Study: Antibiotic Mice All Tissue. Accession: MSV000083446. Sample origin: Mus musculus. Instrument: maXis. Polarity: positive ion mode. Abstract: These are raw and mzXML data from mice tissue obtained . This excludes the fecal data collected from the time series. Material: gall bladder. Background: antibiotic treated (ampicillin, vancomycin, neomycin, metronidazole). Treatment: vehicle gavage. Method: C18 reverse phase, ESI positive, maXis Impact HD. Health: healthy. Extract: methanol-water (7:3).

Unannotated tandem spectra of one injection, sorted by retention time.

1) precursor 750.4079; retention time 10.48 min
data <- data.frame(mz = c(91.0563, 135.0787, 136.1125, 164.0071, 184.0726, 269.2277, 279.2661, 361.2709, 379.8862, 389.3080, 504.3783, 570.5255, 608.6631, 613.5516, 705.4893, 709.2366, 709.3064, 709.3770, 710.2967, 710.3906, 711.3860, 712.3932),
  intensity = c(44, 38, 38, 142, 65, 46, 57, 96, 38, 119, 38, 51, 37, 41, 50, 52, 79, 1000, 52, 472, 572, 128))

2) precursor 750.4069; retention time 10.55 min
data <- data.frame(mz = c(184.0735, 361.2760, 709.3822, 710.3880, 711.3832, 712.3881, 713.3812),
  intensity = c(21, 50, 1000, 383, 567, 139, 33))

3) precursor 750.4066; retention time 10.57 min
data <- data.frame(mz = c(361.2742, 709.3799, 710.3044, 710.3851, 711.3787, 712.3834, 713.3845),
  intensity = c(44, 1000, 24, 414, 459, 174, 29))

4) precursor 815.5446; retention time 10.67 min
data <- data.frame(mz = c(120.9663, 164.0123, 184.0721, 185.0706, 577.4335, 628.5470, 638.5963, 652.5211, 673.5342, 676.5305, 774.5084),
  intensity = c(68, 112, 1000, 52, 63, 62, 62, 109, 59, 53, 53))

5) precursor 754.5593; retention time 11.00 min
data <- data.frame(mz = c(107.0767, 146.9771, 184.0736, 184.1314, 185.0738, 187.1163, 211.1459, 361.2588, 591.5157, 710.3768, 712.3803),
  intensity = c(51, 104, 1000, 54, 69, 49, 64, 76, 68, 57, 110))

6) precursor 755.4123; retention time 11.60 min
data <- data.frame(mz = c(146.9826, 153.1391, 174.1119, 184.0744, 200.8634, 404.9736, 587.4253, 587.4623, 588.4684, 639.4084, 639.4886, 640.4972),
  intensity = c(80, 60, 47, 1000, 48, 44, 65, 105, 52, 50, 197, 158))

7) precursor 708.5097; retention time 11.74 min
data <- data.frame(mz = c(439.2023, 440.2010, 495.1881, 495.2629, 496.2702, 497.2714, 551.2108, 551.3273, 552.3297, 553.3314, 607.3044, 607.3903, 608.3923, 609.3898, 610.3933, 639.5053, 640.4987, 663.4522, 664.4524, 665.4540),
  intensity = c(93, 23, 22, 651, 209, 52, 44, 1000, 369, 84, 32, 903, 416, 139, 21, 34, 27, 704, 279, 105))

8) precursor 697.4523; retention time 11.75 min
data <- data.frame(mz = c(80.9471, 82.9431, 148.9900, 337.2733, 613.4700, 614.4736, 639.4999, 640.4997, 641.5164),
  intensity = c(69, 94, 55, 58, 108, 99, 1000, 361, 70))

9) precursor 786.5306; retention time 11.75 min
data <- data.frame(mz = c(80.9502, 123.0938, 124.0587, 124.0871, 125.0855, 184.0729, 185.0771, 495.2599, 551.3255, 552.2421, 552.3284, 607.3860, 608.3793, 663.4426, 664.4698),
  intensity = c(63, 109, 58, 880, 55, 1000, 137, 101, 121, 42, 111, 125, 56, 135, 101))

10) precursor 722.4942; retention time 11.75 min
data <- data.frame(mz = c(184.0732, 303.2168, 337.2688, 439.1986, 495.2644, 496.2697, 551.2438, 551.2873, 551.3299, 552.3307, 607.3903, 608.4009, 639.4923, 640.3643, 640.4976, 641.4672, 641.4991, 642.4966, 663.4537, 664.4541, 665.4488, 685.4329),
  intensity = c(60, 54, 70, 54, 322, 74, 79, 127, 432, 218, 617, 184, 1000, 52, 338, 51, 160, 75, 168, 108, 49, 577))

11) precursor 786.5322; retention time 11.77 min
data <- data.frame(mz = c(98.9824, 112.1245, 122.0945, 123.0899, 124.0863, 125.0895, 184.0719, 185.0351, 495.2646, 496.1730, 496.2732, 551.3297, 552.3218, 607.3835, 608.3942, 609.4003, 649.5120, 663.4634, 664.4464, 665.4677, 685.4342, 747.5331),
  intensity = c(35, 42, 77, 69, 1000, 139, 745, 27, 81, 32, 39, 225, 68, 218, 109, 64, 28, 233, 206, 41, 40, 39))

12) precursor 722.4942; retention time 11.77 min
data <- data.frame(mz = c(80.9521, 303.2369, 337.2697, 495.2706, 496.2737, 551.3268, 552.2755, 552.3306, 553.3566, 607.2827, 607.3856, 608.3998, 609.3905, 639.4058, 639.4993, 640.4910, 640.5474, 641.5147, 663.4531, 664.4535, 685.4370, 686.4484),
  intensity = c(76, 74, 83, 877, 158, 814, 67, 352, 108, 80, 928, 348, 111, 99, 919, 521, 79, 135, 504, 250, 1000, 67))

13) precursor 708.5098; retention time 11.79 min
data <- data.frame(mz = c(439.2001, 440.2080, 495.2655, 496.2698, 497.2702, 551.3270, 552.3317, 553.3322, 607.3892, 608.3935, 609.3952, 663.4518, 664.4577, 665.4539),
  intensity = c(84, 21, 724, 169, 21, 1000, 300, 66, 733, 342, 70, 469, 201, 66))

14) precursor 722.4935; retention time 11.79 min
data <- data.frame(mz = c(359.2689, 439.2130, 495.2658, 496.2695, 551.3314, 552.2213, 552.2736, 552.3278, 553.3292, 607.2899, 607.3221, 607.3877, 608.3881, 609.4105, 639.4890, 640.5043, 663.4493, 664.4645, 666.4836, 685.3248, 685.4365, 686.4405),
  intensity = c(44, 79, 902, 277, 751, 47, 46, 476, 61, 68, 75, 682, 274, 73, 273, 191, 499, 355, 56, 80, 1000, 122))

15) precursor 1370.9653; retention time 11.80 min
data <- data.frame(mz = c(663.4463, 664.4579, 665.4683, 708.4101, 708.5107, 709.5120, 710.5131),
  intensity = c(205, 99, 37, 34, 1000, 491, 110))

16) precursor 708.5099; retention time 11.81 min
data <- data.frame(mz = c(439.2007, 440.2081, 495.2641, 496.2678, 497.2719, 551.3250, 552.3297, 553.3327, 607.3888, 608.3919, 609.3943, 663.4551, 664.4561, 665.4537),
  intensity = c(112, 22, 807, 245, 54, 1000, 363, 74, 816, 282, 73, 509, 205, 45))

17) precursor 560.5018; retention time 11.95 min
data <- data.frame(mz = c(269.0546, 560.4998),
  intensity = c(53, 1000))

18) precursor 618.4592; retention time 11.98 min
data <- data.frame(mz = c(80.9485, 82.9464, 249.2526, 376.3717, 560.4003, 560.5023, 561.5011, 562.5100, 616.5829),
  intensity = c(77, 49, 42, 43, 55, 1000, 437, 87, 61))

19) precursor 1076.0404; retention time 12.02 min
data <- data.frame(mz = c(97.0958, 121.1009, 264.2686, 265.2759, 282.2698, 502.4969, 503.5045, 520.5115, 521.5069, 522.5021, 538.5231),
  intensity = c(62, 60, 432, 88, 46, 85, 66, 1000, 96, 140, 97))

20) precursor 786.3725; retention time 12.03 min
data <- data.frame(mz = c(124.9989, 184.0712, 185.0790, 186.0751, 249.1251, 523.3480, 560.4908, 561.5019),
  intensity = c(114, 1000, 58, 72, 51, 68, 237, 45))

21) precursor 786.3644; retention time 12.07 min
data <- data.frame(mz = c(184.0719, 185.0750, 245.1087, 258.0646, 305.8406, 313.2761, 560.5018, 561.4956, 784.5767),
  intensity = c(1000, 105, 49, 80, 43, 43, 194, 128, 43))

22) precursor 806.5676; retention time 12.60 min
data <- data.frame(mz = c(146.9809, 183.1499, 184.0146, 184.0720, 185.0707, 186.0707, 213.9816, 303.2237, 325.2080, 604.5278, 615.5075, 641.5133, 806.5699),
  intensity = c(126, 37, 33, 1000, 59, 40, 41, 39, 40, 34, 67, 138, 41))

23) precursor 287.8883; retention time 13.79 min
data <- data.frame(mz = c(99.9363, 127.8634, 128.8698, 161.8671, 171.8608, 172.8585, 179.8775, 180.8872, 190.8753, 193.8549, 194.8673, 197.8918, 198.8993, 208.8844, 213.8802, 215.9018, 216.9105, 221.9106, 224.9018, 225.8893, 226.8938, 243.9006),
  intensity = c(93, 126, 231, 81, 106, 314, 83, 179, 249, 133, 114, 121, 96, 286, 250, 740, 91, 83, 124, 120, 1000, 86))
